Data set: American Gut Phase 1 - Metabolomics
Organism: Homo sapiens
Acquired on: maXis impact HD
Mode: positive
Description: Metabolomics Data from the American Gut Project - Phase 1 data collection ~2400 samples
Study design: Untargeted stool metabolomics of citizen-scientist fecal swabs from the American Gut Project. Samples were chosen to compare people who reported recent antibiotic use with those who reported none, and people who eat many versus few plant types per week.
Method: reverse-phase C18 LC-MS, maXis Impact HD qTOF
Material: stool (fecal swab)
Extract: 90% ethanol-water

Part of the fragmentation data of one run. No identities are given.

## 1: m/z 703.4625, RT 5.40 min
>50%: 355.264 357.278 373.273
15-50%: 225.164 337.254 356.267 358.277 374.274 375.283
<15%: 213.163

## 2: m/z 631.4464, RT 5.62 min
>50%: 199.170
<15%: 89.060 133.086 177.112 200.173 243.199 613.418 614.419 631.446

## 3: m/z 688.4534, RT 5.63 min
>50%: 199.169 688.449
15-50%: 133.086 349.181 367.187
<15%: 199.135 200.171 344.225 363.198 606.431

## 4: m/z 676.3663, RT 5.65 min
>50%: 199.169 674.469
15-50%: 349.181
<15%: 89.060 133.086 177.113 200.171 367.193 657.439 658.443

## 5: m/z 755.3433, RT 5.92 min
>50%: 753.371 755.350
15-50%: 695.319 753.494
<15%: 253.198 254.198 573.300 635.308 696.328 751.389

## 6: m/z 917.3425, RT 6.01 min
>50%: 577.135
15-50%: 149.024 578.136
<15%: 183.120 193.053 385.097 425.271 533.107 579.142 857.442

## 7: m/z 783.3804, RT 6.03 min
>50%: 781.399 783.376
15-50%: 723.356
<15%: 89.058 177.109 481.296 721.378 779.383 780.383 781.533

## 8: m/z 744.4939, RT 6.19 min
>50%: 227.201
15-50%: 89.060 133.086 744.496
<15%: 177.112 228.204 247.206 291.232 729.499 735.984

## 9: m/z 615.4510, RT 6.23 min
>50%: 227.201
15-50%: 228.204 597.421 615.452
<15%: 89.060 133.086 177.112 221.139 229.207 598.425

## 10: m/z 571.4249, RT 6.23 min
>50%: 227.201
15-50%: 553.396
<15%: 89.060 133.086 177.112 228.205 229.208 554.398 555.402 571.425

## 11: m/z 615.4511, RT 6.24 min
>50%: 227.201
15-50%: 597.421 615.451
<15%: 89.060 133.086 177.112 221.138 228.204 229.207 598.425

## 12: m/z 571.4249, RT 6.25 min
>50%: 227.201
15-50%: 553.395
<15%: 89.060 133.086 177.112 228.204 229.207 554.397 555.402 571.424

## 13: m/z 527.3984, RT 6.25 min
>50%: 227.201
15-50%: 509.369
<15%: 89.060 133.086 177.113 228.204 229.206 510.374 527.398

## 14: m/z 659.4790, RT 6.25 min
>50%: 227.201
15-50%: 659.479
<15%: 89.059 133.086 177.112 228.205 229.205 641.447 642.450 656.444

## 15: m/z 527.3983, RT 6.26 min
>50%: 227.201
15-50%: 228.204 509.368
<15%: 89.060 133.086 177.112 229.207 510.371 527.397

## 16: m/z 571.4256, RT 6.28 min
>50%: 227.201
15-50%: 553.395
<15%: 89.060 133.086 177.112 221.139 228.205 229.207 554.398 571.424

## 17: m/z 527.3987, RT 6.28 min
>50%: 227.201
15-50%: 228.204
<15%: 89.060 133.087 177.112 229.206 509.369 510.373 527.400

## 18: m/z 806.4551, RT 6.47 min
>50%: 309.260 511.306 571.321 729.404 751.388 806.464
15-50%: 119.085 133.091 145.101 369.284

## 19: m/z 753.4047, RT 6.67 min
>50%: 753.405
15-50%: 133.087 325.275 693.378 750.461 751.423
<15%: 89.060 307.264 633.357 691.406

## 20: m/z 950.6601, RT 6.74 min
>50%: 255.233
15-50%: 950.664
<15%: 89.060 131.084 133.088 177.115 256.234 305.134 947.491 947.570

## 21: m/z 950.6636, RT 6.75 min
>50%: 255.233 950.663
<15%: 87.045 89.059 133.087 177.117 256.236 895.475 933.642 948.533

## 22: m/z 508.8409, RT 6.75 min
>50%: 255.233
15-50%: 256.236 507.292
<15%: 89.060 133.088 177.113 227.202 500.322 500.830 506.316

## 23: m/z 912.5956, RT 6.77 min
>50%: 912.595
<15%: 89.062 133.087 255.232 256.236 257.238 908.635 909.449 909.640 910.450

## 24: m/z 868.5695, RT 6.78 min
>50%: 868.570
<15%: 89.060 133.084 255.232 256.236 257.237 639.348 864.611 865.624 866.564

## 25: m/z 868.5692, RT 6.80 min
>50%: 868.569
<15%: 89.060 133.086 255.231 256.234 257.241 864.617 865.619 866.578 866.625

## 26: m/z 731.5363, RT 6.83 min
>50%: 255.232
15-50%: 256.235 731.535
<15%: 89.060 133.086 177.113 257.238 299.259 713.508 714.505

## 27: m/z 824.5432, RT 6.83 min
>50%: 824.543
<15%: 133.085 177.115 255.232 256.236 257.237 595.335 820.588 821.593 822.578

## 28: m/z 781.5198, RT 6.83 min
>50%: 779.514
<15%: 781.520

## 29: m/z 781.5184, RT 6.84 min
>50%: 779.513
<15%: 551.306 781.519

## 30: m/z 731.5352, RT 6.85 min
>50%: 255.233
15-50%: 256.236 731.536
<15%: 89.059 133.086 177.112 257.238 507.279 713.505 714.508

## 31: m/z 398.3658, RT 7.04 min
>50%: 309.280 398.363
15-50%: 117.055 310.285
<15%: 83.084 107.087 164.058 165.090 255.166 358.220

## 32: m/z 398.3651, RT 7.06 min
>50%: 309.282 398.364
15-50%: 310.282
<15%: 86.104 137.130 143.146 163.151 177.088 279.273 381.287

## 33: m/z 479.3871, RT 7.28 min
>50%: 177.113 269.253
15-50%: 80.058 124.081 127.159 133.085 221.136 283.262 341.200 362.213

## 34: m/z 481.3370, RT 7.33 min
>50%: 283.264
15-50%: 89.060 133.086 284.268
<15%: 155.099 177.111 199.130 239.238 265.166 479.341

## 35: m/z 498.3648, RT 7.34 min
>50%: 283.263
15-50%: 284.268
<15%: 89.060 144.078 239.235 254.144 261.256 381.306 479.404 495.331

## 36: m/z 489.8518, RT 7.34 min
>50%: 283.264
15-50%: 488.298
<15%: 89.061 109.100 133.089 135.099 171.142 177.114 239.236 284.268

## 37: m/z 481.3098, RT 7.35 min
>50%: 283.264 481.307
15-50%: 133.086 284.266
<15%: 89.060 177.112 239.238 285.273 470.310 479.332

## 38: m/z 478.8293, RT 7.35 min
>50%: 283.263
15-50%: 284.266
<15%: 89.060 95.087 133.085 175.096 177.116 221.139 240.248 470.318

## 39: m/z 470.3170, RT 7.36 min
>50%: 283.263
15-50%: 284.266
<15%: 89.057 95.086 133.088 188.104 222.222 239.241 283.234 470.320

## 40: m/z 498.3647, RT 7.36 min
>50%: 283.264
15-50%: 133.087 284.265
<15%: 89.059 109.100 166.090 239.235 329.258 492.333 495.322

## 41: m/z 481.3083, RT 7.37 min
>50%: 283.264 481.307
15-50%: 284.268
<15%: 89.059 133.086 177.112 188.103 221.138 239.237 479.341

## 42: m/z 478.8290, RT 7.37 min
>50%: 283.262
15-50%: 284.265
<15%: 89.059 133.084 166.090 177.114 178.113 239.238 265.159 329.240

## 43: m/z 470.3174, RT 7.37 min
>50%: 283.263
15-50%: 133.085 284.270
<15%: 239.241 322.308 377.209 391.731 409.238 468.371 470.318

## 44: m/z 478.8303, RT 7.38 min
>50%: 283.265
15-50%: 284.265
<15%: 89.058 133.086 155.100 177.114 239.237 285.271 470.318 470.818

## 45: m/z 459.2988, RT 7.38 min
>50%: 283.262 459.295
15-50%: 177.113 457.351
<15%: 77.989 89.059 133.087 284.267 285.269 456.791

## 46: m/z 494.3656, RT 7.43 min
>50%: 255.232
15-50%: 89.060 133.086 256.234 309.279 310.277
<15%: 177.111 265.267 283.259 494.362

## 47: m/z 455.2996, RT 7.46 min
>50%: 455.302
<15%: 89.060 109.101 173.127 283.253 285.766 354.716 438.320 452.507 453.318

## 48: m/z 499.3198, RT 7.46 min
>50%: 499.326
15-50%: 177.108 497.342
<15%: 107.089 179.181 253.133 261.230 261.256 320.306 321.280

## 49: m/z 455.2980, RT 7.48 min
>50%: 455.300
<15%: 95.059 101.046 135.115 171.138 173.130 273.046 309.271 312.877 448.298

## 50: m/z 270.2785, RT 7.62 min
>50%: 270.280
<15%: 260.993

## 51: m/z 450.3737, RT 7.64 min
>50%: 283.264
<15%: 89.057 98.983 133.090 183.175 195.122 255.236 284.269 433.355 434.362

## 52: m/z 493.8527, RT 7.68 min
>50%: 283.262
15-50%: 89.058 133.085 177.112 284.268 373.218
<15%: 155.103 188.108 435.300 477.371

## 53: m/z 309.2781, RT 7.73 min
>50%: 309.282
<15%: 81.069 93.070 95.084 125.131 127.111 160.086 191.108 226.171 291.282

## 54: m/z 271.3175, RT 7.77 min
>50%: 271.321
15-50%: 85.101 103.073 253.213

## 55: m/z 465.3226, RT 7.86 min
>50%: 83.085 95.086 109.102 117.089 183.066 227.199 297.278 436.124 447.353 463.300

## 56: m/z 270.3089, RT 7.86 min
>50%: 85.102 142.080 228.147

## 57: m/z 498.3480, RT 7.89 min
>50%: 311.295
15-50%: 89.061 133.086 312.302 495.320
<15%: 87.043 177.112 495.554 495.816 498.347

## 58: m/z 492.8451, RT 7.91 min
>50%: 311.294
15-50%: 89.059 312.296
<15%: 95.087 133.084 175.095 177.110 199.170 312.216 492.843

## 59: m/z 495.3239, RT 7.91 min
>50%: 311.294 495.324
15-50%: 89.059 133.085 312.298
<15%: 177.114 199.170 267.266 313.300 484.847

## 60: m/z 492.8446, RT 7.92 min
>50%: 311.294
15-50%: 312.296
<15%: 89.058 133.087 171.141 177.107 188.105 228.198 267.269 484.325

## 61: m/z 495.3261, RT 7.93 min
>50%: 311.295 495.321
15-50%: 312.295
<15%: 89.060 133.088 175.093 177.112 221.147 484.358 493.352

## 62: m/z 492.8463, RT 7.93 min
>50%: 311.294
<15%: 87.047 89.060 125.096 133.084 177.111 243.169 312.293 432.331 484.334

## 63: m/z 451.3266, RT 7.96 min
>50%: 311.295
15-50%: 89.057 131.069 133.084 171.135 177.115 312.299
<15%: 227.194 249.260 415.247

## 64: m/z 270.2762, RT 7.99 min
>50%: 270.280
<15%: 85.104 263.978 268.735

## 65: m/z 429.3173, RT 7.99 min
>50%: 311.296
15-50%: 312.298
<15%: 133.100 165.060 177.115 309.250 309.833 391.288 426.771 427.313

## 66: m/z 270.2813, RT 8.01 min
>50%: 270.280
<15%: 84.083 131.069 136.121 226.086

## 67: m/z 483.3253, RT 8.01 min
>50%: 483.331
<15%: 85.029 231.195 238.784 311.294 330.236 441.989 463.403 464.428 481.347

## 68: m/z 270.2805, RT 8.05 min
>50%: 270.282
<15%: 85.101 93.069 97.104 109.090 213.252 225.088 252.270 253.267

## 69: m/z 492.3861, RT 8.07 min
>50%: 311.294
15-50%: 283.265
<15%: 81.069 135.103 310.037 311.170 312.297 349.268 457.357 489.415

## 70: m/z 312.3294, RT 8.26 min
>50%: 312.331
<15%: 97.104 209.114 268.104 270.278 272.300 310.308

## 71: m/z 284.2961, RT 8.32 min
>50%: 284.299
<15%: 98.099 99.114 103.039 112.110 139.115 165.162 227.203 266.283 282.274

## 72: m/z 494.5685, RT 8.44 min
>50%: 494.569
<15%: 81.071 98.986 157.122 255.242 259.208 270.318 271.312 433.356 437.360

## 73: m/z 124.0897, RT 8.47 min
>50%: 124.086
<15%: 78.035 83.057

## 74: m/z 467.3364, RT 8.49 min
>50%: 467.333
15-50%: 239.153
<15%: 97.060 133.091 227.238 256.306 274.165 333.320 354.294 465.443

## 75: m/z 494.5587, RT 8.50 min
>50%: 89.057 111.110 127.150 134.086 155.180 325.311 385.397 433.346 491.433 492.431

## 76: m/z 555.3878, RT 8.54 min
>50%: 555.388
<15%: 86.061 89.058 133.090 175.134 535.464 536.461 552.471 553.396 553.488

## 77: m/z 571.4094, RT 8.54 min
>50%: 569.404
15-50%: 81.030 115.111 117.093 173.153 185.135
<15%: 174.157 175.134 231.195 571.411

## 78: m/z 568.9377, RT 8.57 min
>50%: 115.111 117.091 173.155
15-50%: 175.134 185.136 214.155 231.199 233.172 269.718 282.286

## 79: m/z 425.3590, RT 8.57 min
>50%: 425.354
<15%: 123.117 132.104 155.067 168.099 231.179 378.340 423.346 423.396

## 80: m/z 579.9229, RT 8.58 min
>50%: 115.111 173.153 214.155 311.296
15-50%: 101.092 117.098 207.211 243.178 316.257 577.445

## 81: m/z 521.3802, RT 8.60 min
>50%: 311.295
15-50%: 98.988 113.138 151.141 171.136 235.108 461.364 495.397
<15%: 279.259 519.403

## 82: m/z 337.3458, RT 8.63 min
>50%: 337.350
15-50%: 83.083 85.102 319.340
<15%: 95.087 97.101 137.130 170.153 214.165 321.252

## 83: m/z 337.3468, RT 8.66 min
>50%: 337.350
15-50%: 85.103 267.274
<15%: 84.080 88.074 95.086 109.101 139.147 321.790 335.166

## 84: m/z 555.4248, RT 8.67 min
>50%: 555.425
<15%: 87.043 145.086 151.153 227.202 259.247 339.332 340.330 356.387 552.976

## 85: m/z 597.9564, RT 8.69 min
>50%: 115.110 117.089 339.327 340.329
15-50%: 157.123 173.152 175.135 185.138 231.193 347.289

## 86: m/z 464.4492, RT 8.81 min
>50%: 264.267 282.284 464.456
15-50%: 118.076 151.111 217.054 224.072 227.200 288.031 462.434

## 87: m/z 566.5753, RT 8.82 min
>50%: 282.277 310.310
15-50%: 227.201 281.300 309.330 563.389
<15%: 191.796 282.227 311.312 328.286

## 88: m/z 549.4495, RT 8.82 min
>50%: 171.137 227.202
15-50%: 199.167 255.231 283.266 311.291
<15%: 133.090 157.125 231.161 239.149

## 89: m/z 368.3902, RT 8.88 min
>50%: 368.386
15-50%: 144.138
<15%: 98.097 108.090 159.121 228.238 256.260 324.346 366.356 366.383

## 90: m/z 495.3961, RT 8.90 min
>50%: 98.983
15-50%: 435.358
<15%: 117.088 130.114 267.171 270.308 375.239 436.365 492.451 493.242

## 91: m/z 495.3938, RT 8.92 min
>50%: 98.984 435.359
15-50%: 87.045 267.168
<15%: 111.118 116.993 121.020 383.190 467.370 493.332

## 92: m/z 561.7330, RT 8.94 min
>50%: 282.280 310.310
15-50%: 281.297 309.327 327.339
<15%: 117.092 283.282 299.304 311.314 559.379

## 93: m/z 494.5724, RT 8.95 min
>50%: 98.983 494.566
15-50%: 267.171
<15%: 89.057 285.182 432.416 435.363 436.358 479.420 492.436

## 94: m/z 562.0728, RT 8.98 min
>50%: 282.280 310.311
15-50%: 299.307 309.328 327.337
<15%: 117.092 281.295 283.282 311.319 559.382

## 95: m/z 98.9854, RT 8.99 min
>50%: 98.984
<15%: 80.973 87.005

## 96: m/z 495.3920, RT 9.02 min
>50%: 98.984
15-50%: 116.994 267.171 435.359
<15%: 84.092 135.120 157.116 285.200 432.190 436.368

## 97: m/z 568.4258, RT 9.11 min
>50%: 282.279 310.310 565.566
15-50%: 281.295 283.282 299.305 311.314 566.571
<15%: 117.092 327.337

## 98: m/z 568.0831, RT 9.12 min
>50%: 282.280 310.310 565.568
15-50%: 283.284 299.306 311.314 566.571
<15%: 281.297 309.326 327.338

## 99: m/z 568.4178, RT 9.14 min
>50%: 282.279 310.311 565.565
15-50%: 117.092 283.285 299.309 309.326 311.314 327.335 566.573

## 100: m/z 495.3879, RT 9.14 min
>50%: 98.984
15-50%: 267.173 435.362
<15%: 87.042 116.995 151.074 187.038 200.200 283.182 292.282

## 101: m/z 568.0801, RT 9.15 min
>50%: 282.280 310.311 565.565 566.573
15-50%: 117.090 281.295 283.284 299.308 311.315 327.338

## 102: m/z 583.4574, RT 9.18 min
>50%: 583.454
15-50%: 81.033 175.130 233.170 581.442
<15%: 99.081 115.074 117.093 244.169 283.259

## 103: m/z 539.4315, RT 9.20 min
>50%: 282.279 537.537 539.427
15-50%: 145.089 281.292 299.304
<15%: 181.075 227.198 283.278 311.288

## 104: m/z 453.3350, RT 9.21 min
>50%: 187.036 453.332
15-50%: 98.984
<15%: 169.126 213.033 267.174 351.351 376.248 451.238 451.371

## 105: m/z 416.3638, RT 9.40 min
>50%: 151.076 416.366
15-50%: 191.107
<15%: 150.066 163.077 167.105 176.090 177.093 205.126 246.009

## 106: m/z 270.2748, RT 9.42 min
>50%: 136.014 159.120 174.099 210.184 226.251 230.139

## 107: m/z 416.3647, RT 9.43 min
>50%: 151.075 416.364
15-50%: 191.107
<15%: 150.065 152.088 164.082 165.088 177.090 178.103 205.120

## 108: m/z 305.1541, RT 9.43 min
>50%: 113.060 151.028 180.068
15-50%: 283.166 303.139

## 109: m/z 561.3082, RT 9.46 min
>50%: 559.378
15-50%: 124.085 282.280 309.332 310.308 559.525
<15%: 281.287 283.274 545.516 558.374

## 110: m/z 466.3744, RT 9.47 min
>50%: 93.065 111.116 171.143 225.040 227.241 239.152 267.135 448.417 460.679
15-50%: 210.119

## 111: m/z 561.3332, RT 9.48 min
>50%: 124.089 282.281 310.314 559.384
15-50%: 125.090 262.255 264.268 515.318 559.485 559.523

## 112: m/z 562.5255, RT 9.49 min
>50%: 282.279 310.311 559.381
15-50%: 283.243 311.312 559.511
<15%: 182.958 264.271 299.307 560.391

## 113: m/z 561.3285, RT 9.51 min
>50%: 559.382 561.328
15-50%: 124.085 282.285 299.305 310.312 559.435
<15%: 187.050 544.505 559.504

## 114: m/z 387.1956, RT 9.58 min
>50%: 387.199
15-50%: 385.256
<15%: 93.067 309.189 339.332 341.213 367.348 368.404 371.227 385.345

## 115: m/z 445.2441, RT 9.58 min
>50%: 445.241
15-50%: 399.246 443.288 443.334
<15%: 103.039 344.213 441.706

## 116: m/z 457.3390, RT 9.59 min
>50%: 457.337
<15%: 80.947 221.139 267.133 353.232 377.311 403.243 419.427 454.338 455.469

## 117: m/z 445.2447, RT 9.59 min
>50%: 445.243
15-50%: 399.235 443.305 443.335
<15%: 95.087 107.964 122.101 253.251 377.187 443.222

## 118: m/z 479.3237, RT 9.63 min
>50%: 98.984 479.322
15-50%: 267.163 435.354
<15%: 123.126 223.163 231.951 265.123 285.182 421.349
